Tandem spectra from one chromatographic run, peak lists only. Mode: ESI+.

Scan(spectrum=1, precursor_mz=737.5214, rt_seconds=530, MZ=[409.265,415.934,435.277,438.281,438.785,454.960,496.323,554.372,583.393,612.414,641.430,735.109,735.311,737.511], ab=[1.00,0.90,0.91,0.73,0.69,0.74,0.78,0.97,0.80,0.97,0.84,0.97,0.69,0.73])

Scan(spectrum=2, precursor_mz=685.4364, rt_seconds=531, MZ=[685.436], ab=[1.00])

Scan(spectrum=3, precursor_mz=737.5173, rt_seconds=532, MZ=[380.233,409.258,438.279,467.303,473.972,474.310,496.322,525.350,554.368,583.391,641.434,641.938,699.473,735.108], ab=[0.74,0.67,0.77,0.85,0.62,0.52,1.00,0.73,0.78,0.58,0.64,0.60,0.66,0.53])

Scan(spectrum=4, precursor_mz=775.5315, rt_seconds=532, MZ=[116.112,738.506,738.755,739.007,739.259,739.511,739.758,753.014,753.265,753.522,753.768,754.019,764.511,775.532], ab=[0.08,0.56,1.00,0.68,0.52,0.21,0.05,0.19,0.28,0.25,0.07,0.07,0.07,0.64])

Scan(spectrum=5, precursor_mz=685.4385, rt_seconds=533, MZ=[685.349,685.438,685.595], ab=[0.01,1.00,0.01])

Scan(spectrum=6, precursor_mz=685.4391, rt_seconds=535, MZ=[685.440], ab=[1.00])

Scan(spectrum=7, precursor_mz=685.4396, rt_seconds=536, MZ=[685.439], ab=[1.00])

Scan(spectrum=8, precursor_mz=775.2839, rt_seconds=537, MZ=[116.112,738.508,738.761,739.009,739.258,739.508,739.768,753.022,753.269,753.526,753.770,754.030,764.533,775.282], ab=[0.15,0.61,0.98,1.00,0.50,0.29,0.13,0.17,0.31,0.39,0.21,0.10,0.08,1.00])

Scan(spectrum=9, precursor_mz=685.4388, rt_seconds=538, MZ=[685.439], ab=[1.00])

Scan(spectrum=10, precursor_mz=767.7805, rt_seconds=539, MZ=[685.440,738.758,739.009,750.019,753.020,753.270,753.520,753.773,764.024,764.276,764.527,764.781,765.031,767.781], ab=[0.40,0.33,0.26,0.29,0.71,0.98,0.91,0.60,0.37,1.00,0.93,0.55,0.40,0.82])

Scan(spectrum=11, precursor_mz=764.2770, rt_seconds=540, MZ=[101.036,102.093,685.439,686.445,739.508,749.513,749.772,750.019,750.272,753.018,753.270,753.524,761.019,764.278], ab=[0.12,0.22,0.42,0.13,0.12,0.21,0.24,0.17,0.17,0.23,0.27,0.14,0.15,1.00])

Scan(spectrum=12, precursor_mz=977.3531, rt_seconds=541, MZ=[157.077,186.098,409.259,467.801,496.327,525.349,525.852,583.392,612.415,641.446,699.478,739.514,974.140,977.350], ab=[0.03,0.03,0.05,0.04,0.04,0.03,0.05,0.05,0.04,0.03,0.05,0.03,0.05,1.00])

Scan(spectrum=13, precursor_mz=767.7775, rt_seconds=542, MZ=[685.436,738.761,739.010,750.015,753.016,753.268,753.520,753.769,764.021,764.275,764.525,764.775,765.023,767.779], ab=[0.26,0.45,0.24,0.24,0.66,0.94,0.95,0.54,0.27,0.89,0.85,0.69,0.31,1.00])

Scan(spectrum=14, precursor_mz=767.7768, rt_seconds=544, MZ=[685.438,738.761,739.008,750.016,753.017,753.265,753.518,753.771,754.017,764.021,764.273,764.527,764.774,767.777], ab=[0.32,0.35,0.23,0.23,0.61,1.00,0.90,0.58,0.32,0.34,0.84,0.90,0.59,0.75])

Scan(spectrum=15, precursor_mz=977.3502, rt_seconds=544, MZ=[214.944,240.948,467.807,496.326,612.403,612.911,641.431,641.944,670.446,670.955,699.472,699.975,739.011,977.351], ab=[0.04,0.06,0.04,0.06,0.05,0.06,0.04,0.05,0.07,0.06,0.05,0.04,0.07,1.00])

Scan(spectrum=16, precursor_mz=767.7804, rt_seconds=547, MZ=[685.439,738.761,739.006,750.020,753.019,753.272,753.521,753.768,764.025,764.279,764.530,764.776,765.030,767.779], ab=[0.19,0.27,0.20,0.19,0.56,1.00,0.70,0.42,0.18,0.52,0.66,0.49,0.26,0.68])

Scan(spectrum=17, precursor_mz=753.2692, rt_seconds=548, MZ=[685.437,686.443,738.509,738.758,739.008,739.259,739.509,739.755,749.511,749.765,750.016,750.269,750.516,753.269], ab=[0.08,0.04,0.36,0.58,0.51,0.31,0.14,0.05,0.05,0.15,0.13,0.09,0.04,1.00])

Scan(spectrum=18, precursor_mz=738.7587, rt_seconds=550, MZ=[409.264,415.932,438.280,467.307,496.327,519.256,525.340,612.408,641.434,728.492,735.895,736.284,736.493,738.758], ab=[0.02,0.02,0.02,0.01,0.02,0.02,0.01,0.01,0.01,0.01,0.01,0.02,0.02,1.00])

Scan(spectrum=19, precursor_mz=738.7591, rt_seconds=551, MZ=[214.946,380.235,409.255,435.278,473.980,519.260,520.260,554.370,612.919,641.432,670.450,736.095,736.296,738.757], ab=[0.01,0.01,0.02,0.01,0.02,0.04,0.01,0.02,0.02,0.01,0.01,0.01,0.01,1.00])

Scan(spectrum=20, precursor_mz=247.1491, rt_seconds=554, MZ=[80.909,83.021,107.027,124.056,125.059,148.059,165.089,184.868,189.091], ab=[0.03,0.04,0.06,1.00,0.08,0.29,0.14,0.02,0.02])

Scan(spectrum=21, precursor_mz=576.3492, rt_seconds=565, MZ=[70.025,110.038,116.039,138.038,178.109,183.125,211.123,217.097,223.135,224.137,229.136,251.133,314.158,326.194], ab=[0.15,0.53,0.24,0.15,0.28,0.79,0.58,0.15,1.00,0.14,0.14,0.72,0.19,0.23])

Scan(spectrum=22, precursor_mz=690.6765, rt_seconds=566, MZ=[120.049,195.091,226.099,269.091,278.135,323.159,331.149,395.218,397.159,428.206,429.207,485.233,673.342,682.352], ab=[0.23,0.19,0.25,0.21,0.18,0.25,0.46,0.17,0.16,1.00,0.25,0.17,0.23,0.17])

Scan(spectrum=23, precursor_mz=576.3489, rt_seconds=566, MZ=[70.026,110.039,116.039,178.110,183.125,211.122,217.099,223.135,224.139,229.135,235.099,251.133,314.157,326.194], ab=[0.15,0.33,0.17,0.20,0.69,0.64,0.26,1.00,0.20,0.13,0.13,0.73,0.14,0.22])

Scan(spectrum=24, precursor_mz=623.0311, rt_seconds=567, MZ=[289.927,331.943,351.951,393.961,413.968,415.965,455.980,457.975,475.989,477.985,540.004,541.008,558.015,623.032], ab=[0.07,0.13,0.10,0.22,0.15,0.13,0.20,0.07,0.25,0.32,1.00,0.07,0.28,0.67])

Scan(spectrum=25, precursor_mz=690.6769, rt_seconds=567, MZ=[120.049,195.090,226.099,269.091,278.135,323.159,331.149,380.161,395.220,397.156,428.206,429.210,485.235,673.343], ab=[0.25,0.17,0.27,0.25,0.21,0.22,0.49,0.19,0.17,0.16,1.00,0.24,0.16,0.19])

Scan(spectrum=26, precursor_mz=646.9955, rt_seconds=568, MZ=[120.049,226.098,266.108,278.134,296.146,323.158,331.150,363.165,419.713,428.206,429.209,558.286,616.828,617.331], ab=[0.40,0.32,0.30,0.31,0.28,0.33,0.65,0.40,0.25,1.00,0.42,0.28,0.29,0.25])

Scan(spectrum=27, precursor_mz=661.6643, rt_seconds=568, MZ=[120.049,147.049,244.111,245.114,269.090,278.133,296.146,341.170,342.174,363.168,380.162,395.220,397.159,485.234], ab=[0.15,0.11,0.74,0.14,0.14,0.16,0.13,1.00,0.16,0.10,0.15,0.14,0.11,0.07])

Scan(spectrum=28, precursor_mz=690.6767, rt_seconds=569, MZ=[120.050,195.091,226.098,269.091,278.135,296.145,323.158,331.149,380.162,397.157,428.207,429.209,673.341,682.351], ab=[0.27,0.17,0.27,0.24,0.15,0.15,0.33,0.43,0.18,0.17,1.00,0.23,0.20,0.17])

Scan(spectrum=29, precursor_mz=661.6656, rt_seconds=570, MZ=[120.050,147.048,235.098,244.111,245.113,269.090,278.134,296.147,341.170,342.173,363.168,380.160,395.220,397.157], ab=[0.17,0.15,0.08,0.70,0.13,0.15,0.14,0.10,1.00,0.16,0.08,0.10,0.10,0.14])

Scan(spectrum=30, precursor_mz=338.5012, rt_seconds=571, MZ=[70.026,84.044,110.039,120.049,129.072,130.056,147.085,155.065,217.113,226.134,244.147,266.146,274.958,292.971], ab=[0.27,0.16,1.00,0.14,0.27,0.21,0.23,0.08,0.13,0.09,0.44,0.09,0.08,0.11])

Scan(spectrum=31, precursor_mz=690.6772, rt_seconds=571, MZ=[120.049,195.090,226.099,269.091,278.134,296.146,323.158,331.148,380.161,428.207,429.210,485.233,673.341,682.353], ab=[0.26,0.18,0.26,0.24,0.18,0.15,0.27,0.44,0.15,1.00,0.20,0.15,0.14,0.16])

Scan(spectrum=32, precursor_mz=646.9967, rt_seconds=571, MZ=[120.049,195.090,226.100,235.099,266.107,278.134,296.148,323.159,331.150,363.167,428.207,429.208,558.290,628.292], ab=[0.64,0.27,0.33,0.29,0.33,0.33,0.27,0.30,0.49,0.34,1.00,0.29,0.25,0.26])

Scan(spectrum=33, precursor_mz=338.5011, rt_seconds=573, MZ=[70.026,84.044,110.038,120.049,129.072,130.056,147.085,217.113,226.135,244.147,248.132,266.144,274.959,292.971], ab=[0.22,0.20,1.00,0.15,0.22,0.21,0.29,0.16,0.10,0.60,0.09,0.15,0.10,0.16])

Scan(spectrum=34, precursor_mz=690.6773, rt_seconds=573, MZ=[120.049,195.090,226.099,269.091,278.134,296.146,323.159,331.150,380.161,395.219,397.157,428.207,429.210,673.341], ab=[0.36,0.22,0.26,0.20,0.19,0.15,0.27,0.43,0.18,0.19,0.17,1.00,0.28,0.18])

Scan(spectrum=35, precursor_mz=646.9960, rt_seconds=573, MZ=[70.026,110.038,120.049,195.090,226.099,266.107,278.135,323.159,331.151,363.168,419.714,428.207,429.210,628.290], ab=[0.27,0.25,0.36,0.23,0.30,0.29,0.25,0.32,0.52,0.32,0.25,1.00,0.26,0.23])

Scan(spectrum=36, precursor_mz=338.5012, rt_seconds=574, MZ=[70.026,84.044,110.038,120.050,129.072,130.055,147.085,155.065,217.112,226.135,244.147,248.133,266.144,292.969], ab=[0.25,0.22,1.00,0.16,0.25,0.15,0.28,0.09,0.18,0.10,0.52,0.09,0.12,0.16])

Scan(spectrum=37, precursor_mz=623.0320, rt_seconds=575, MZ=[289.929,331.941,351.950,393.962,413.969,415.964,455.981,457.978,475.989,477.984,540.003,541.004,558.015,623.032], ab=[0.06,0.12,0.09,0.20,0.15,0.13,0.19,0.06,0.19,0.35,1.00,0.09,0.31,0.80])

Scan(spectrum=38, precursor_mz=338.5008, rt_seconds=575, MZ=[70.025,84.043,110.038,111.041,120.049,129.071,130.056,147.085,155.066,217.112,244.147,266.144,274.958,292.971], ab=[0.25,0.23,1.00,0.09,0.14,0.27,0.19,0.27,0.09,0.16,0.47,0.12,0.10,0.15])

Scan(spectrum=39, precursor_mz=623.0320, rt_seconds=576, MZ=[289.928,290.912,331.942,351.950,393.962,413.970,415.965,455.981,475.989,477.984,540.003,541.008,558.016,623.031], ab=[0.08,0.06,0.12,0.09,0.21,0.14,0.13,0.21,0.24,0.41,1.00,0.10,0.34,0.84])

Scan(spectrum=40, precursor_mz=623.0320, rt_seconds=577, MZ=[289.929,331.941,351.949,393.962,413.970,415.965,455.981,457.977,475.989,477.984,540.004,541.004,558.013,623.031], ab=[0.10,0.13,0.10,0.27,0.16,0.15,0.22,0.07,0.24,0.41,1.00,0.10,0.32,0.75])

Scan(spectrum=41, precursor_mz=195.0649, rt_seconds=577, MZ=[70.918,72.898,90.911,110.038,111.952,114.915,123.012,132.928,138.037,142.926,150.941,154.046,155.947,195.064], ab=[0.17,0.35,0.09,0.28,0.13,0.18,0.15,1.00,0.93,0.26,0.89,0.09,0.17,0.32])

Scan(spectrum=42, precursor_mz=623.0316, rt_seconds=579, MZ=[289.929,331.942,351.949,393.962,413.970,415.963,455.981,457.978,475.989,477.984,540.003,541.003,558.014,623.032], ab=[0.08,0.14,0.09,0.24,0.16,0.14,0.20,0.07,0.23,0.41,1.00,0.09,0.33,0.74])

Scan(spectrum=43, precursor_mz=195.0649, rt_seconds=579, MZ=[70.918,72.898,83.023,110.038,111.951,114.916,123.012,132.929,138.037,142.925,150.941,155.946,168.954,195.065], ab=[0.14,0.27,0.12,0.39,0.11,0.14,0.18,1.00,0.97,0.28,0.81,0.11,0.11,0.32])

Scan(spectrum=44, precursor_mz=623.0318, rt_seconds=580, MZ=[289.928,331.942,351.949,393.962,413.970,415.964,455.981,457.978,475.988,477.984,540.003,541.005,558.015,623.032], ab=[0.06,0.13,0.11,0.24,0.14,0.12,0.21,0.07,0.23,0.38,1.00,0.09,0.33,0.71])

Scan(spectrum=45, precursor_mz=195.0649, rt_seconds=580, MZ=[70.919,72.898,83.023,98.026,110.038,111.951,123.011,132.928,138.037,142.925,150.941,154.047,155.947,195.065], ab=[0.09,0.17,0.11,0.07,0.38,0.11,0.14,0.59,1.00,0.14,0.52,0.08,0.08,0.30])

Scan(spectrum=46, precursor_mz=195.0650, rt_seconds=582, MZ=[70.918,72.898,83.023,110.038,114.915,123.012,132.929,138.037,142.926,150.941,154.047,155.946,168.954,195.064], ab=[0.07,0.18,0.11,0.37,0.07,0.16,0.52,1.00,0.13,0.42,0.07,0.07,0.07,0.28])

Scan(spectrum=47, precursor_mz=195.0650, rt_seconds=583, MZ=[70.026,70.918,72.898,83.023,98.025,110.038,114.916,123.012,132.928,138.037,142.925,150.941,154.048,195.065], ab=[0.09,0.11,0.15,0.11,0.08,0.50,0.08,0.18,0.47,1.00,0.14,0.37,0.07,0.29])

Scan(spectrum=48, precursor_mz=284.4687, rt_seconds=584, MZ=[70.025,110.038,111.042,156.050,162.076,166.035,169.073,185.079,207.102,211.098,228.128,231.104,235.099,253.114], ab=[0.15,1.00,0.10,0.50,0.10,0.09,0.12,0.09,0.11,0.49,0.14,0.13,0.34,0.08])

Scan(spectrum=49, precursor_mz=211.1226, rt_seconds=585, MZ=[70.026,83.024,93.009,95.025,98.025,110.038,114.059,132.929,138.098,150.942,154.046,156.050,162.077,211.122], ab=[0.18,0.15,0.16,0.08,0.10,1.00,0.06,0.09,0.07,0.12,0.12,0.17,0.08,0.06])

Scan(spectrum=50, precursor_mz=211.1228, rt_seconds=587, MZ=[70.025,83.023,93.009,95.025,98.025,110.038,132.928,138.099,150.941,154.047,156.050,162.076,183.125,211.125], ab=[0.26,0.15,0.20,0.11,0.11,1.00,0.14,0.13,0.10,0.18,0.13,0.08,0.08,0.13])

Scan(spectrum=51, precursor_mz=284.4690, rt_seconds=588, MZ=[70.026,93.010,110.038,156.050,162.076,185.080,207.103,211.098,212.101,217.088,228.126,231.105,235.099,253.112], ab=[0.14,0.07,1.00,0.40,0.10,0.09,0.09,0.50,0.08,0.08,0.12,0.10,0.25,0.06])

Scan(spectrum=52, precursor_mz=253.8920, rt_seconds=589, MZ=[70.025,84.043,98.940,110.038,111.040,112.054,129.072,132.928,150.942,155.948,156.050,176.094,191.950,231.105], ab=[0.22,0.19,0.08,1.00,0.07,0.08,0.22,0.39,0.17,0.10,0.39,0.14,0.07,0.33])

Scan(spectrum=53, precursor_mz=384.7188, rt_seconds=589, MZ=[70.026,84.043,86.059,110.038,129.071,155.065,183.126,231.104,237.115,246.145,251.135,266.108,271.173,365.215], ab=[0.22,0.14,0.14,1.00,0.23,0.13,0.18,0.72,0.11,0.12,0.11,0.13,0.10,0.12])

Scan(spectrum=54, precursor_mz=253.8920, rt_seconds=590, MZ=[70.025,84.043,98.940,110.038,112.055,116.954,129.072,132.929,150.942,155.947,156.050,176.093,191.948,231.104], ab=[0.28,0.20,0.07,1.00,0.10,0.07,0.23,0.28,0.28,0.08,0.40,0.10,0.09,0.22])

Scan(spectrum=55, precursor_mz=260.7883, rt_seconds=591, MZ=[70.025,98.941,110.038,111.045,112.054,116.955,134.967,148.984,156.050,158.973,162.076,166.036,207.103,235.100], ab=[0.18,0.74,1.00,0.09,0.10,0.34,0.11,0.09,0.34,0.07,0.12,0.09,0.11,0.20])

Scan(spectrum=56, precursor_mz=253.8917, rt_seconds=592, MZ=[70.025,84.044,98.941,110.038,111.043,112.054,129.072,132.929,150.941,155.947,156.050,176.093,191.949,231.106], ab=[0.28,0.21,0.09,1.00,0.08,0.11,0.20,0.31,0.36,0.07,0.28,0.14,0.13,0.24])

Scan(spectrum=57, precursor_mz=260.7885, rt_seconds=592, MZ=[70.025,98.941,110.038,111.044,112.054,116.954,130.972,134.968,156.050,162.076,166.035,194.994,207.102,235.098], ab=[0.15,0.76,1.00,0.12,0.09,0.26,0.08,0.12,0.48,0.15,0.07,0.07,0.14,0.16])

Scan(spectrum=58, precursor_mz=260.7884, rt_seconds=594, MZ=[70.025,93.009,98.940,110.038,111.042,112.054,116.954,148.983,156.050,162.077,176.983,194.995,207.104,235.098], ab=[0.16,0.11,0.74,1.00,0.13,0.09,0.36,0.10,0.49,0.22,0.11,0.11,0.17,0.21])

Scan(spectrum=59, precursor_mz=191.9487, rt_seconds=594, MZ=[83.023,93.010,98.025,98.941,109.006,110.038,123.012,130.972,132.929,138.037,148.946,148.984,150.941,151.073], ab=[0.09,0.04,0.03,0.03,0.05,0.36,0.16,0.02,0.04,1.00,0.02,0.02,0.04,0.03])

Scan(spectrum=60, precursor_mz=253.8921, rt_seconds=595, MZ=[70.026,84.044,110.039,112.054,114.916,129.072,132.929,150.941,155.947,156.050,173.959,176.093,191.948,231.105], ab=[0.30,0.33,1.00,0.14,0.10,0.14,0.53,0.43,0.11,0.40,0.10,0.24,0.11,0.28])

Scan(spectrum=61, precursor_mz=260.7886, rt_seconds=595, MZ=[70.026,98.941,110.038,111.041,112.054,116.954,130.973,134.967,148.987,156.050,162.076,166.036,207.103,235.100], ab=[0.20,0.66,1.00,0.08,0.10,0.35,0.11,0.14,0.08,0.42,0.18,0.09,0.17,0.16])

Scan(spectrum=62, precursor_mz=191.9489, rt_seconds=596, MZ=[72.898,83.023,98.026,98.941,109.007,110.038,116.953,123.011,130.934,132.928,136.021,138.037,142.924,150.942], ab=[0.02,0.07,0.03,0.02,0.05,0.34,0.02,0.17,0.03,0.04,0.02,1.00,0.02,0.07])

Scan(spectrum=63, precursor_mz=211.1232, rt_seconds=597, MZ=[70.025,72.898,83.023,90.911,93.009,98.026,110.038,114.059,132.928,138.098,142.925,150.941,154.048,211.122], ab=[0.37,0.16,0.18,0.13,0.16,0.16,1.00,0.11,0.55,0.29,0.13,0.50,0.31,0.22])

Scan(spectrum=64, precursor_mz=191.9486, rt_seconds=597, MZ=[69.004,70.026,83.023,98.025,98.941,109.007,110.038,123.011,130.932,132.929,136.020,138.038,148.945,150.941], ab=[0.03,0.02,0.12,0.02,0.02,0.06,0.25,0.20,0.02,0.05,0.02,1.00,0.02,0.02])

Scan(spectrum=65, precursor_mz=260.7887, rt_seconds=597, MZ=[70.026,98.941,110.038,116.954,130.972,134.966,148.984,156.050,158.970,162.077,176.984,207.102,217.088,235.101], ab=[0.14,1.00,0.91,0.45,0.09,0.09,0.09,0.45,0.08,0.12,0.09,0.20,0.11,0.25])

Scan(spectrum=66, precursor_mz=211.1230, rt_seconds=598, MZ=[70.026,72.898,83.023,93.009,98.025,110.038,130.934,132.928,138.099,142.925,150.942,154.046,183.124,211.123], ab=[0.47,0.22,0.23,0.14,0.32,1.00,0.13,0.75,0.40,0.27,0.49,0.29,0.12,0.18])

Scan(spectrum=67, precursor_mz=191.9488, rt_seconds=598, MZ=[69.005,72.898,81.008,83.023,93.009,98.942,109.006,110.039,111.023,123.012,130.935,132.930,138.037,150.943], ab=[0.02,0.05,0.03,0.10,0.02,0.06,0.05,0.38,0.03,0.15,0.02,0.04,1.00,0.04])

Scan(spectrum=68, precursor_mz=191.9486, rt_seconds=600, MZ=[70.025,72.898,83.022,98.940,109.006,110.038,111.023,123.011,130.972,132.928,138.037,148.945,150.941,168.953], ab=[0.03,0.03,0.06,0.03,0.03,0.25,0.02,0.13,0.02,0.05,1.00,0.02,0.04,0.02])

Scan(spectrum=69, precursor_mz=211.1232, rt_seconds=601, MZ=[70.026,72.898,90.912,93.009,98.026,110.038,114.059,114.916,132.929,138.098,142.925,150.942,154.046,211.122], ab=[0.53,0.30,0.20,0.16,0.40,0.92,0.19,0.14,1.00,0.48,0.28,0.81,0.63,0.28])

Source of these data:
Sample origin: Paenibacillus
Instrument: impact HD
Preparation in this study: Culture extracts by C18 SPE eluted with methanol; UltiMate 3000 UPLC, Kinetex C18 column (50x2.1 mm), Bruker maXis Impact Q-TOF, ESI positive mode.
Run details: time: 48 h; medium: BHI; material: bacterial culture extract
Data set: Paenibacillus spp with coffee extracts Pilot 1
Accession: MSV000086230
